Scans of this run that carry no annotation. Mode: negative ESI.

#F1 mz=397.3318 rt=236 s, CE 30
Peak,m/z,Relative intensity
1,397.3275,999
2,348.8998,185
3,339.2903,224
4,323.8464,200
5,167.2073,183
6,144.0636,159

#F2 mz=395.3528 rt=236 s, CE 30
Peak,m/z,Relative intensity
1,152.6361,789
2,77.3273,831
3,65.1417,863
4,61.9885,871
5,59.0138,999

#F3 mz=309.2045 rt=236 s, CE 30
Peak,m/z,Relative intensity
1,227.2008,999
2,149.9445,225
3,100.9379,216
4,72.9980,218
5,57.9926,256

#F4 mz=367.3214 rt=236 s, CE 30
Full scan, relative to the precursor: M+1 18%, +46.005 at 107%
Peak,m/z,Relative intensity
1,125.9785,945
2,60.3000,999

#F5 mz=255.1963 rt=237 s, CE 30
Peak,m/z,Relative intensity
1,255.2327,999
2,255.1993,48
3,255.1624,6
4,255.1236,5

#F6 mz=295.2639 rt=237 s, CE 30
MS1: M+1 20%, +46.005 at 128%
Peak,m/z,Relative intensity
1,295.2641,999
2,213.7517,87

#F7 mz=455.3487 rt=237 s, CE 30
Peak,m/z,Relative intensity
1,437.3628,565
2,421.3653,629
3,287.3471,266
4,257.8748,268
5,137.1740,265
6,101.0598,295
7,59.0138,999

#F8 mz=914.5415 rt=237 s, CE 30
Peak,m/z,Relative intensity
1,870.1316,307
2,840.5417,346
3,281.2498,489
4,267.2328,999
5,152.9970,325
6,118.1003,278

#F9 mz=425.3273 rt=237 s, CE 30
Peak,m/z,Relative intensity
1,187.9965,682
2,121.0291,999
3,73.0797,804
4,66.9704,767

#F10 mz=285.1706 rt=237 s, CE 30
Peak,m/z,Relative intensity
1,285.1713,590
2,267.1984,305
3,255.0455,275
4,87.0092,398
5,59.0138,999

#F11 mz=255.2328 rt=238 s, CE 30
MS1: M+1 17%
Peak,m/z,Relative intensity
1,255.3031,7
2,255.2869,6
3,255.2327,999
4,255.1993,47
5,255.1612,8

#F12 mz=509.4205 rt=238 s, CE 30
Peak,m/z,Relative intensity
1,509.4236,935
2,494.1400,202
3,493.1397,999
4,425.0784,312
5,293.0728,116
6,284.2680,198
7,283.2639,143
8,61.9885,107
9,59.0138,162

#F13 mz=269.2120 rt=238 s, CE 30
Peak,m/z,Relative intensity
1,269.2125,999
2,75.0272,87

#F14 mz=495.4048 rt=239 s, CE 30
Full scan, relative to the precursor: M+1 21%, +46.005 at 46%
Peak,m/z,Relative intensity
1,495.4042,999
2,478.3846,176
3,440.0846,189
4,177.0240,193
5,113.0604,176
6,61.9883,250
7,59.0138,250

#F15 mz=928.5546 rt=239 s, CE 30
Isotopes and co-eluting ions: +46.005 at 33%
Peak,m/z,Relative intensity
1,297.6862,160
2,282.2511,168
3,281.2486,999
4,278.9884,158

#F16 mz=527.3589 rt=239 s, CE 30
Peak,m/z,Relative intensity
1,460.3441,845
2,420.2455,874
3,199.1710,999
4,159.9470,798
5,59.0140,892

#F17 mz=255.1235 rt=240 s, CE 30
Peak,m/z,Relative intensity
1,255.2327,999
2,255.1997,36
3,255.1607,9
4,254.2205,13

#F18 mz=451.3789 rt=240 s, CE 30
Peak,m/z,Relative intensity
1,451.3788,999
2,239.2236,74
3,219.0531,117
4,76.0485,75
5,59.0139,266

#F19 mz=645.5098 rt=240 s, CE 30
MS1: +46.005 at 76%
Peak,m/z,Relative intensity
1,303.2341,744
2,175.5405,638
3,143.0721,999
4,128.7213,590
5,71.8556,698
6,69.7174,713

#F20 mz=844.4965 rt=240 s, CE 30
Peak,m/z,Relative intensity
1,844.4976,999
2,281.2468,507
3,255.7551,398
4,117.0703,329
5,101.8504,368

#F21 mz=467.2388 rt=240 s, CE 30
Peak,m/z,Relative intensity
1,454.0239,461
2,303.2361,917
3,270.2502,420
4,87.0088,538
5,59.0139,999
6,57.0342,444

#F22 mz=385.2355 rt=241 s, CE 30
Peak,m/z,Relative intensity
1,385.2372,41
2,303.2329,640
3,259.2429,33
4,113.0606,25
5,87.0085,24
6,60.0171,56
7,59.0139,999

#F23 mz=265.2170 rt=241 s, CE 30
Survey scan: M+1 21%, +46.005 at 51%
Peak,m/z,Relative intensity
1,265.2188,999
2,262.3614,219
3,95.6132,225
4,51.0584,191

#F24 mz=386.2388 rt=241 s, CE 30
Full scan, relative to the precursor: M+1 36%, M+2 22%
Peak,m/z,Relative intensity
1,304.2369,943
2,216.9645,152
3,199.0295,160
4,59.0137,999

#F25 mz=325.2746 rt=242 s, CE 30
Peak,m/z,Relative intensity
1,325.2771,999
2,187.0290,156
3,90.9745,171
4,59.0137,188

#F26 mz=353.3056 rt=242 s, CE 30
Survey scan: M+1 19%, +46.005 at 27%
Peak,m/z,Relative intensity
1,353.3097,999
2,344.6766,95
3,222.5413,106
4,103.3168,97
5,87.0089,98
6,68.6559,99
7,54.1239,98
8,53.1997,113

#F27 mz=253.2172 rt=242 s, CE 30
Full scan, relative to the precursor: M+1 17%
Peak,m/z,Relative intensity
1,253.2171,999
2,209.1539,12

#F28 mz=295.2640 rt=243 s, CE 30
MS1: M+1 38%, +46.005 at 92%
Peak,m/z,Relative intensity
1,295.2654,999
2,97.4197,101
3,91.0466,112
4,84.1914,100
5,67.2663,103
6,64.2989,105

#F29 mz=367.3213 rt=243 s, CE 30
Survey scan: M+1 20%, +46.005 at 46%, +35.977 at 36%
Peak,m/z,Relative intensity
1,185.1900,999
2,85.0996,883
3,72.5279,784
4,64.4751,905

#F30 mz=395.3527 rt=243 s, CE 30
Peak,m/z,Relative intensity
1,216.8571,773
2,67.0743,722
3,57.0348,999

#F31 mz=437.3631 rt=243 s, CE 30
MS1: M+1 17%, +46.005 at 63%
Peak,m/z,Relative intensity
1,437.3681,999
2,395.6505,136
3,244.7392,130
4,83.0410,178
5,61.9884,275
6,59.0139,226
7,57.9861,176
8,53.9410,129

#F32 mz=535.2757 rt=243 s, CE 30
Peak,m/z,Relative intensity
1,500.2452,402
2,491.4473,999
3,310.2836,476
4,226.1882,456
5,185.2028,348
6,97.0661,760
7,59.0138,451

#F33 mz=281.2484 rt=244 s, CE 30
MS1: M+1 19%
Peak,m/z,Relative intensity
1,281.2485,999

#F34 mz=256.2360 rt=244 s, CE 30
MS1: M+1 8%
Peak,m/z,Relative intensity
1,256.2362,999
2,90.0326,14

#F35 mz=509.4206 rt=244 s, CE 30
Peak,m/z,Relative intensity
1,509.4231,999
2,491.4122,96
3,191.0027,52
4,180.3641,68
5,113.2025,60
6,66.3655,67

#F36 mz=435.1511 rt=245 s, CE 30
Peak,m/z,Relative intensity
1,435.1507,999
2,291.0896,100
3,255.2342,239
4,167.0117,122
5,113.0608,86
6,59.0138,238

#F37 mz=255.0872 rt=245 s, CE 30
Peak,m/z,Relative intensity
1,255.2328,999
2,255.2011,37
3,255.1628,6
4,254.2202,16

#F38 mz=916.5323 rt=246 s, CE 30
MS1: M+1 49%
Peak,m/z,Relative intensity
1,873.2727,73
2,842.5091,89
3,453.9962,61
4,440.7685,61
5,424.5087,53
6,315.1969,135
7,302.2228,76
8,301.2563,85
9,301.2171,999
10,271.2037,63
11,257.2264,134
12,224.0700,83
13,168.0437,183

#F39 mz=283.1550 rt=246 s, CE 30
Peak,m/z,Relative intensity
1,283.1568,999
2,239.1673,613
3,176.0448,495
4,99.0449,622
5,83.0499,731
6,81.0340,660

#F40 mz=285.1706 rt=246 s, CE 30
Peak,m/z,Relative intensity
1,267.1996,417
2,59.0138,999

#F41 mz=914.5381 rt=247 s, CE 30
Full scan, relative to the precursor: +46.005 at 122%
Peak,m/z,Relative intensity
1,840.5366,752
2,805.0152,420
3,792.2239,422
4,281.2498,769
5,267.2334,999

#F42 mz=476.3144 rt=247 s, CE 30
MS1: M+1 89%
Peak,m/z,Relative intensity
1,476.3155,999
2,315.8428,135
3,205.9334,96
4,196.0380,176
5,140.0127,137
6,61.9884,225
7,59.0139,290
8,57.0341,93

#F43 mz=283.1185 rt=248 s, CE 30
Peak,m/z,Relative intensity
1,283.1176,630
2,171.1895,500
3,99.0452,693
4,97.0651,516
5,83.0501,999
6,63.0625,563
7,57.0344,724

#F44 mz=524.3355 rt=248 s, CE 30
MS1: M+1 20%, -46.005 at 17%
Peak,m/z,Relative intensity
1,524.3378,999
2,492.3050,314
3,390.3774,169
4,267.0151,164
5,61.9883,276

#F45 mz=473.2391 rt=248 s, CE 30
Peak,m/z,Relative intensity
1,87.9042,166
2,87.0091,483
3,59.0138,999

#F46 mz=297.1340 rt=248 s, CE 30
Peak,m/z,Relative intensity
1,192.1100,999

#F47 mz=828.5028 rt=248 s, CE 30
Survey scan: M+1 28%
Peak,m/z,Relative intensity
1,828.5029,999
2,471.3142,310
3,445.4337,288
4,360.9543,259
5,283.2646,450
6,281.2499,512
7,269.2473,397
8,204.0340,272
9,140.0114,284

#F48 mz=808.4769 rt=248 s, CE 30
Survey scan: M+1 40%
Peak,m/z,Relative intensity
1,808.4699,569
2,429.7889,272
3,292.9206,246
4,281.2492,999
5,267.1755,318

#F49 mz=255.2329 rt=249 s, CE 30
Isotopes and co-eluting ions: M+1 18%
Peak,m/z,Relative intensity
1,255.3032,7
2,255.2868,5
3,255.2328,999
4,255.2003,42
5,255.1615,8

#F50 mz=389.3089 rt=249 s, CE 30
Peak,m/z,Relative intensity
1,369.2815,46
2,329.1579,55
3,87.0083,48
4,59.0138,999

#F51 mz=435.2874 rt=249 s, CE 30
Peak,m/z,Relative intensity
1,435.2903,798
2,255.2354,541
3,72.0857,340
4,68.0680,295
5,59.0138,999

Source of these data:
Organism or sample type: Caenorhabditis elegans
MS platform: Thermo Orbitrap ID-X Tribrid
Material: whole worms (day 1 adults)
Medium: NGM plates with OP50, 51 mM NaCl
Time: day 1 adult
Method: negative mode lipidomics, C18
Genotype: wild type
This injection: sample source: C.Elegans tissue
Project: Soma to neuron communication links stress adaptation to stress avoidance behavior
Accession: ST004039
